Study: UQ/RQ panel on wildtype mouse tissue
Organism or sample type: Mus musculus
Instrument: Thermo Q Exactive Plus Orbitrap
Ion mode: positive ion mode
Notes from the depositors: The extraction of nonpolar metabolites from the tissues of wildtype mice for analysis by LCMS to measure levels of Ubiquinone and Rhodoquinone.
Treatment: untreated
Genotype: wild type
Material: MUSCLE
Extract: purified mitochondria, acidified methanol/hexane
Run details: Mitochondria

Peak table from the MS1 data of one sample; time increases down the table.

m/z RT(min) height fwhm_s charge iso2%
941.715 4.95 3.9e4 12 - -
641.502 4.95 3.5e4 6 - -
666.637 4.95 3.4e4 17 - -
946.761 4.95 2.8e4 7 - -
903.730 4.95 2.4e4 7 - -
781.697 4.95 2.3e4 3 - -
872.739 4.95 2.3e4 13 - -
689.511 4.95 1.9e4 6 - -
647.594 4.95 1.7e4 2 - -
659.613 4.95 1.3e4 7 - -
964.823 4.96 5.1e4 6 - -
783.610 4.96 4.3e4 6 - -
642.508 4.96 4.1e4 15 - -
860.747 4.96 3.6e4 9 - -
965.840 4.96 3.5e4 4 1 -
925.724 4.96 3.3e4 4 - -
708.638 4.96 3.3e4 4 - -
709.385 4.96 3.2e4 4 - -
685.553 4.96 3.0e4 6 - -
805.694 4.96 3.0e4 7 - -
770.646 4.96 2.8e4 2 - -
959.727 4.96 2.8e4 6 - -
779.682 4.96 2.0e4 7 - -
661.498 4.96 2.0e4 14 - -
690.526 4.96 1.9e4 9 2 -
777.699 4.96 1.6e4 6 - -
714.632 4.96 1.5e4 4 - -
692.661 4.97 4.1e4 15 1 -
686.546 4.97 3.6e4 5 - -
654.494 4.97 3.3e4 3 - -
851.714 4.97 3.2e4 13 - -
888.667 4.97 2.9e4 6 - -
731.605 4.97 2.6e4 7 - -
962.764 4.97 2.5e4 15 1 -
748.553 4.97 2.5e4 4 - -
987.761 4.97 2.1e4 12 - -
967.686 4.97 2.1e4 9 - -
705.632 4.97 1.7e4 5 - -
726.619 4.98 4.0e4 5 - -
858.701 4.98 4.0e4 12 1 -
